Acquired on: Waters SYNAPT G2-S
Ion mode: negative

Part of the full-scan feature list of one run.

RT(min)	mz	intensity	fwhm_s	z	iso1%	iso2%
4.26	514.891	1.5e3	160	-	-	-
4.26	298.942	1.2e3	270	-	-	-
4.33	446.904	1.7e3	267	-	-	-
4.36	382.894	1.1e3	171	-	-	-
4.51	524.885	9.0e2	69	-	-	-
4.61	213.964	7.8e3	9	1	13	9
4.70	378.917	3.3e3	372	-	-	-
4.76	524.885	8.2e2	25	-	-	-
4.86	518.868	1.6e3	300	-	-	-
4.88	514.891	1.7e3	118	-	-	-
4.93	586.855	1.2e3	192	-	-	-
4.98	146.961	1.8e3	231	-	-	-
5.04	456.898	9.3e2	86	-	-	-
5.08	360.912	1.2e3	86	-	-	-
5.13	168.990	2.7e3	33	-	-	-
5.16	656.883	8.7e2	52	-	-	-
5.19	588.895	1.9e3	268	-	-	-
5.26	130.967	3.6e3	348	-	-	-
5.30	174.956	1.2e4	419	-	-	-
5.31	207.012	1.3e3	11	-	-	-
5.31	306.918	1.1e3	276	-	-	-
5.39	654.842	9.1e2	43	-	-	-
5.41	242.943	4.4e3	406	-	-	-
5.41	450.881	1.7e3	267	-	-	-
5.44	224.938	1.4e3	212	-	-	-
5.50	310.930	2.8e3	337	-	-	-
5.56	195.064	8.3e2	5	-	-	-
5.68	254.916	9.8e2	6	-	-	-
5.71	164.927	9.8e2	158	-	-	-
6.29	277.067	1.1e3	8	-	-	-
6.31	323.220	9.4e2	77	-	-	-
6.34	209.080	4.1e3	8	1	11	-
6.34	187.098	3.6e3	8	1	13	-
6.54	154.948	1.3e3	115	-	-	-
6.62	150.002	3.9e4	6	1	8	4
6.74	273.062	1.3e3	23	-	-	-
6.74	171.103	1.1e3	12	1	14	-
6.76	239.090	8.2e2	10	-	-	-
6.89	223.096	1.0e3	5	-	-	-
7.02	427.299	1.1e3	5	-	-	-
7.12	398.880	1.6e3	8	-	-	-
7.14	165.979	2.6e5	5	1	7	7
7.14	555.869	2.3e4	5	1	28	65
7.14	354.946	1.3e4	5	1	18	18
7.14	394.886	1.0e4	7	1	17	60
7.14	134.007	9.1e3	5	1	9	-
7.14	559.862	4.1e3	5	-	-	-
7.19	181.974	2.1e3	11	-	-	-
7.19	150.002	1.5e3	15	-	-	-
7.20	263.877	1.0e3	13	-	-	-
7.24	427.298	9.1e2	4	-	-	-
7.35	237.111	1.8e3	5	-	-	-
7.35	215.129	1.6e3	5	-	-	-
7.35	232.924	9.0e2	119	-	-	-
7.49	242.176	8.1e3	5	-	-	-
7.49	425.283	2.6e3	6	1	35	-
7.49	493.271	1.2e3	7	1	13	-
7.59	427.299	1.6e3	16	-	-	-
7.60	463.304	8.3e2	4	-	-	-
7.62	329.233	2.1e3	5	1	23	-
7.74	412.308	9.2e3	5	-	-	-
7.74	179.995	8.5e2	5	-	-	-
7.75	238.077	1.1e3	20	-	-	-
7.79	427.299	3.1e3	5	-	-	-
7.79	229.144	9.5e2	6	-	-	-
7.82	470.352	8.1e4	3	1	26	6
7.82	538.340	2.3e4	4	1	32	-
7.82	606.326	7.7e3	3	1	29	-
7.82	674.313	4.2e3	3	1	30	-
7.82	742.301	2.2e3	4	1	40	-
7.84	465.321	2.1e3	4	-	-	-
7.84	341.004	1.0e3	7	-	-	-
7.87	409.289	2.4e4	5	-	-	-
7.87	405.264	2.3e4	5	1	29	8
7.87	477.276	8.0e3	5	-	-	-
7.87	473.250	6.8e3	4	1	32	-
7.87	541.237	2.5e3	4	-	-	-
7.90	447.133	2.7e3	7	1	27	-
7.92	305.082	3.7e3	3	-	-	-
8.08	409.289	3.8e3	4	-	-	-
8.08	468.336	3.0e3	5	-	-	-
8.08	477.276	9.6e2	4	-	-	-
8.12	315.181	2.5e3	4	-	-	-
8.12	337.162	1.5e3	4	-	-	-
8.12	268.868	1.1e3	25	-	-	-
8.14	410.859	9.1e2	25	1	25	-
8.15	284.964	9.0e2	5	-	-	-
8.17	206.898	2.6e3	20	-	-	-
8.17	200.881	1.1e3	19	-	-	-
8.17	224.062	8.6e2	16	-	-	-
8.19	283.110	3.0e3	11	-	-	-
8.19	406.269	2.4e3	3	-	-	-
8.19	342.872	1.8e3	20	1	20	-
8.19	243.160	1.7e3	5	-	-	-
8.20	279.614	6.9e3	28	2	35	-
8.20	289.619	2.4e3	67	2	29	-
8.22	289.120	4.9e3	92	-	-	-
8.22	274.885	3.2e3	21	-	-	-
8.24	256.846	1.2e3	11	-	-	-
8.27	405.264	8.6e3	4	-	-	-
8.27	406.269	5.7e3	4	-	-	-
8.28	447.281	3.1e4	7	-	-	-
8.28	194.906	1.2e4	8	-	-	-
8.28	176.895	1.9e3	10	-	-	-
8.28	195.906	1.8e3	9	-	-	-
8.28	321.210	1.8e3	9	-	-	-
8.28	177.903	1.3e3	5	-	-	-
8.28	272.882	9.6e2	8	-	-	-
8.30	823.614	3.3e6	5	1	51	14
8.30	511.229	1.1e6	5	1	34	8
8.30	845.596	1.1e6	6	1	50	12
8.30	410.298	4.5e5	5	-	-	-
8.30	347.290	6.7e4	4	1	35	-
8.30	509.234	3.8e4	5	-	-	-
8.30	393.294	2.7e4	4	1	27	-
8.30	457.309	2.5e4	7	1	29	6
8.30	412.030	2.4e4	5	-	-	-
8.30	493.219	2.2e4	4	-	-	-
8.30	349.304	2.0e4	5	1	19	-
8.30	409.289	1.8e4	5	-	-	-
8.30	346.282	1.6e4	5	-	-	-
8.30	413.158	1.4e4	5	-	-	-
8.30	413.192	1.3e4	4	-	-	-
8.30	413.120	1.2e4	5	-	-	-
8.30	345.275	1.2e4	4	-	-	-
8.30	411.700	1.2e4	5	-	-	-
8.30	290.223	8.4e3	4	-	-	-
8.30	375.284	7.5e3	5	1	28	-
8.30	411.764	6.9e3	5	-	-	-
8.30	367.315	6.6e3	5	1	33	-
8.30	876.526	6.3e3	4	-	-	-
8.30	413.063	6.0e3	5	-	-	-
8.30	291.228	5.0e3	4	-	-	-
8.30	357.273	4.7e3	4	-	-	-
8.30	328.272	4.5e3	4	-	-	-
8.30	365.299	4.4e3	3	1	34	-
8.30	344.267	3.7e3	4	-	-	-
8.30	329.278	3.6e3	4	-	-	-
8.30	392.287	3.3e3	3	-	-	-
8.30	289.215	3.2e3	3	-	-	-
8.30	330.286	3.2e3	4	-	-	-
8.30	356.267	2.2e3	4	-	-	-
8.30	287.201	2.1e3	3	-	-	-
8.30	327.264	2.0e3	3	-	-	-
8.30	825.441	1.5e3	3	-	-	-
8.30	476.211	1.3e3	4	-	-	-
8.30	825.340	1.1e3	4	-	-	-
8.30	253.214	8.5e2	4	-	-	-
8.32	411.304	4.2e7	4	1	22	3
8.32	822.607	1.1e5	5	-	-	-
8.32	407.279	4.6e4	4	1	30	-
8.32	412.166	4.3e4	4	-	-	-
8.32	412.135	4.0e4	4	-	-	-
8.32	412.197	3.9e4	5	-	-	-
8.32	412.106	3.9e4	4	-	-	-
8.32	412.258	3.0e4	4	-	-	-
8.32	510.225	2.3e4	4	-	-	-
8.32	411.997	1.6e4	3	-	-	-
8.32	411.858	1.2e4	4	-	-	-
8.32	819.589	1.1e4	4	1	61	-
8.32	411.791	1.0e4	4	-	-	-
8.32	861.568	9.6e3	6	1	56	25
8.32	293.179	7.2e3	15	1	22	7
8.32	412.547	6.1e3	4	-	-	-
8.32	414.271	4.0e3	6	-	-	-
8.32	507.203	2.8e3	4	-	-	-
8.32	288.207	2.2e3	4	-	-	-
8.32	331.293	1.6e3	4	-	-	-
8.32	374.277	1.6e3	4	-	-	-
8.32	825.088	1.6e3	4	-	-	-
8.32	825.307	1.4e3	7	-	-	-
8.34	844.589	3.2e4	6	-	-	-
8.34	449.279	1.0e4	6	1	24	-
8.34	448.284	7.6e3	7	-	-	-
8.34	841.570	4.3e3	6	1	63	-
8.34	196.904	8.3e2	8	-	-	-
8.35	551.221	4.1e4	5	1	39	11
8.35	469.262	2.0e4	5	1	22	37
8.35	985.512	1.1e4	6	1	56	25
8.35	496.280	7.5e3	6	1	29	-
8.35	903.553	6.5e3	6	1	58	-
8.35	549.226	1.6e3	9	-	-	-
8.37	479.291	1.7e5	5	1	24	4
8.37	913.582	1.8e4	4	1	50	18
8.37	981.568	6.1e3	4	1	59	18
8.37	1007.492	4.2e3	4	-	-	-
8.37	478.285	3.5e3	4	-	-	-
8.37	495.262	3.2e3	7	-	-	-
8.37	321.145	2.6e3	3	-	-	-
8.37	1049.553	2.5e3	4	1	52	-
8.37	523.317	2.4e3	4	-	-	-
8.37	541.261	2.4e3	6	-	-	-
8.37	691.136	1.1e3	7	1	60	-
8.37	433.286	1.1e3	11	-	-	-
8.37	550.218	1.1e3	4	-	-	-
8.37	563.247	8.5e2	13	-	-	-
8.39	547.278	2.7e4	6	1	27	7
8.39	615.265	9.1e3	10	1	32	9
8.39	619.208	4.0e3	7	1	38	12
8.39	751.239	2.1e3	10	1	26	-
8.39	537.248	2.0e3	7	1	22	-
8.39	609.248	1.6e3	8	-	-	-
8.39	677.233	1.0e3	8	-	-	-
8.39	605.236	9.0e2	8	-	-	-
8.40	641.189	3.3e3	7	1	41	13
8.40	709.177	1.6e3	6	1	40	-
8.40	573.203	1.4e3	8	1	39	-
8.40	819.225	1.1e3	7	-	-	-
8.45	777.162	8.5e2	9	-	-	-
8.50	288.619	1.4e4	94	-	-	-
8.50	194.906	6.1e3	5	-	-	-
8.50	174.956	3.2e3	34	-	-	-
8.50	112.986	2.9e3	43	-	-	-
8.50	600.226	2.2e3	88	-	-	-
8.50	195.906	1.2e3	5	-	-	-
8.50	176.895	1.1e3	6	-	-	-
8.50	180.973	1.1e3	33	-	-	-
8.50	130.966	1.0e3	21	-	-	-
8.50	154.947	9.1e2	11	-	-	-
8.50	281.624	9.1e2	11	-	-	-
8.52	248.960	2.0e3	40	-	-	-
8.52	316.947	1.2e3	31	-	-	-
8.52	294.600	1.1e3	18	-	-	-
8.52	165.979	9.9e2	7	-	-	-
8.54	275.168	3.1e3	40	1	18	-
8.55	236.105	1.1e3	3	-	-	-
8.55	221.155	1.1e3	4	-	-	-
8.55	361.163	9.0e2	8	-	-	-
8.59	342.872	1.7e3	61	-	-	-
8.59	410.858	9.3e2	31	-	-	-
8.60	384.934	9.3e2	16	-	-	-
8.65	329.151	1.4e4	12	1	17	3
8.65	251.132	2.7e3	12	1	16	-
8.65	283.110	2.1e3	12	-	-	-
8.65	309.206	1.2e3	6	-	-	-
8.68	287.611	2.7e3	55	-	-	-
8.68	206.898	2.2e3	64	-	-	-
8.72	374.244	1.3e5	4	1	20	3
8.72	420.249	5.2e3	4	1	36	-
8.72	387.285	3.8e3	4	-	-	-
8.72	268.868	1.0e3	36	-	-	-
8.75	274.885	3.0e3	68	-	-	-
8.79	421.225	8.6e2	29	1	35	-
8.83	343.211	1.6e3	6	-	-	-
8.85	393.293	7.3e3	4	-	-	-
8.85	461.279	1.8e3	4	-	-	-
8.85	288.112	1.0e3	30	-	-	-
8.85	368.797	8.2e2	66	-	-	-
8.87	281.621	1.3e3	33	-	-	-
8.87	300.809	9.3e2	75	-	-	-
8.88	307.157	1.1e3	13	-	-	-
8.90	314.972	6.0e3	4	1	21	16
8.90	200.881	9.4e2	34	-	-	-
8.95	256.846	2.9e3	84	-	-	-
8.95	295.158	1.9e3	15	1	17	-
9.00	393.293	6.4e4	5	1	25	3
9.00	461.280	1.1e4	5	1	32	5
9.00	529.267	3.0e3	5	-	-	-
9.00	392.287	1.7e3	5	-	-	-
9.03	481.345	1.3e4	4	1	31	-
9.03	549.332	3.2e3	4	1	29	-
9.03	258.085	1.0e3	28	-	-	-
9.05	217.854	1.0e3	87	-	-	-
9.07	265.147	5.2e4	14	1	12	5
9.07	333.134	2.7e3	15	1	10	7
9.07	405.064	1.9e3	15	1	29	-
9.10	339.184	1.5e3	13	-	-	-
9.15	429.270	4.0e3	4	-	-	-
9.18	395.309	8.4e3	5	1	24	-
9.18	463.296	3.1e3	5	-	-	-
9.20	383.210	8.9e2	12	-	-	-
9.25	325.183	1.5e3	36	-	-	-
9.27	321.210	5.7e3	17	1	18	7
9.28	216.854	3.5e3	108	-	-	-
9.28	330.949	2.9e3	4	1	13	-
9.30	114.934	1.4e3	105	-	-	-
9.32	297.152	7.6e3	20	1	17	5
9.32	307.194	1.1e3	61	-	-	-
9.36	452.341	9.1e3	4	1	28	-
9.38	390.238	1.4e4	3	1	22	-
9.38	309.174	6.1e3	13	-	-	-
9.40	199.851	1.2e3	54	-	-	-
9.43	293.211	2.2e3	7	1	21	-
9.43	310.177	1.1e3	15	-	-	-
9.50	279.163	6.8e3	22	1	17	8
9.50	393.291	9.9e2	6	-	-	-
9.52	282.016	3.0e4	5	1	15	-
9.52	353.199	4.6e3	13	-	-	-
9.52	315.254	2.7e3	5	-	-	-
9.55	295.227	1.7e3	5	-	-	-
9.55	280.115	9.3e2	45	-	-	-
9.60	323.222	9.0e3	4	1	21	-
9.60	305.212	4.9e3	4	-	-	-
9.60	345.204	2.0e3	3	-	-	-
9.62	275.168	1.1e4	25	1	18	7
9.62	281.123	4.1e3	71	-	-	-
9.62	397.225	3.9e3	12	-	-	-
9.65	452.341	3.7e4	4	1	27	-
9.65	520.328	5.3e3	4	1	30	-
9.65	441.251	2.3e3	11	1	28	10
9.65	451.336	1.0e3	4	-	-	-
9.67	303.199	3.4e3	34	1	22	-
9.67	398.229	8.7e2	16	-	-	-
9.68	485.278	1.0e3	14	1	38	-
9.68	339.199	9.9e2	30	-	-	-
9.68	165.979	9.1e2	17	-	-	-
9.70	485.276	1.3e3	9	1	30	-
9.73	323.222	3.6e3	5	-	-	-
9.75	584.231	1.5e3	43	-	-	-
9.75	379.155	1.5e3	20	1	21	-
9.78	311.168	2.1e4	21	1	20	-
9.80	323.189	1.9e3	20	1	18	-
9.82	805.602	2.8e3	3	-	-	-
9.82	281.621	2.0e3	46	-	-	-
9.82	489.276	9.4e2	30	-	-	-
9.85	295.227	4.6e4	6	1	19	-
9.85	363.214	7.6e3	6	1	21	-
9.85	233.154	4.1e3	4	-	-	-
9.85	277.217	2.3e3	6	-	-	-
9.87	280.621	1.2e4	93	-	-	-
9.87	313.165	1.2e3	19	1	30	-
9.88	323.221	3.0e3	5	-	-	-
9.91	221.155	3.1e3	6	-	-	-
9.95	367.215	1.3e3	14	1	20	-
9.96	433.095	9.3e2	18	1	29	-
9.98	293.179	3.3e4	18	1	15	5
9.98	361.166	1.6e3	19	-	-	-
10.00	295.227	6.5e3	4	1	18	-
10.00	489.212	2.7e3	17	-	-	-
10.00	363.214	1.5e3	4	-	-	-
10.00	561.142	1.2e3	16	1	42	-
10.02	805.603	2.4e3	4	-	-	-
10.03	421.225	3.7e4	15	1	21	8
10.05	293.212	6.1e3	6	1	16	-
10.07	281.622	1.6e3	22	2	43	-
10.07	411.241	8.8e2	10	-	-	-
10.07	490.216	8.3e2	13	-	-	-
10.10	415.316	1.8e3	6	1	27	-
10.10	365.230	1.1e3	7	-	-	-
10.11	297.243	4.1e3	8	1	20	-
10.11	423.231	1.6e3	8	1	23	-
10.22	327.180	1.1e3	23	-	-	-
10.23	293.211	4.9e3	5	1	20	-
10.25	393.171	1.2e3	26	1	30	-
10.30	337.205	6.3e3	20	-	-	-
10.30	295.228	1.5e3	5	-	-	-
10.31	325.184	2.2e4	25	1	20	-
10.33	379.315	3.3e3	3	-	-	-
10.35	338.208	1.1e3	19	-	-	-
10.38	271.227	1.1e3	6	-	-	-
10.40	250.145	4.6e3	3	-	-	-
10.40	301.165	8.8e2	6	-	-	-
10.42	295.227	1.1e3	11	-	-	-
10.43	381.231	4.0e3	21	-	-	-
10.43	492.373	2.9e3	5	-	-	-
10.46	307.194	9.6e3	23	1	19	-
10.46	470.308	6.1e3	5	1	26	40
10.48	433.325	1.3e3	5	-	-	-
10.50	382.234	8.7e2	13	-	-	-
10.53	425.256	2.0e3	20	-	-	-
10.58	474.022	4.6e3	4	1	26	-
10.60	469.282	1.1e3	22	1	39	-
10.62	299.259	1.3e4	5	1	21	-
10.62	367.245	1.9e3	6	-	-	-
10.62	422.229	1.0e3	19	-	-	-
10.66	269.212	9.2e2	9	-	-	-
10.71	299.259	6.5e3	4	1	22	-
10.71	304.202	1.6e3	44	-	-	-
10.78	298.247	9.2e2	12	-	-	-
10.80	303.199	8.6e3	41	-	-	-
10.80	297.243	2.7e3	9	-	-	-
10.85	805.602	6.9e3	4	-	-	-
10.85	351.220	3.8e3	28	1	22	-
10.88	339.199	1.2e4	36	1	21	8
10.88	446.984	8.3e2	5	-	-	-
10.90	269.212	8.8e2	4	-	-	-
10.91	489.276	1.2e3	18	1	39	-
10.93	251.202	1.2e3	3	-	-	-
10.95	311.204	1.2e3	6	-	-	-
10.95	397.331	9.7e2	11	-	-	-
10.98	271.228	1.4e3	5	-	-	-
11.03	473.281	9.5e3	19	1	32	6
11.03	322.213	1.1e3	21	-	-	-
11.05	411.304	1.7e4	8	1	21	5
11.05	395.246	2.4e3	36	1	23	-
11.05	479.291	2.2e3	9	1	29	-
11.05	299.259	1.6e3	4	-	-	-
11.06	429.284	1.2e3	4	-	-	-
11.06	272.883	1.1e3	52	-	-	-
11.11	277.217	2.1e4	4	1	17	2
11.11	321.209	4.2e3	44	-	-	-
11.11	377.141	3.8e3	3	1	37	6
11.11	345.204	3.8e3	3	1	18	-
11.15	557.331	8.8e2	8	-	-	-
11.19	439.272	1.5e3	30	-	-	-
11.21	311.295	1.3e3	7	1	13	-
11.23	465.303	1.3e3	39	1	36	-
11.23	266.151	9.8e2	88	-	-	-
11.25	474.361	6.9e3	4	1	26	-
11.25	301.217	6.0e3	4	1	16	-
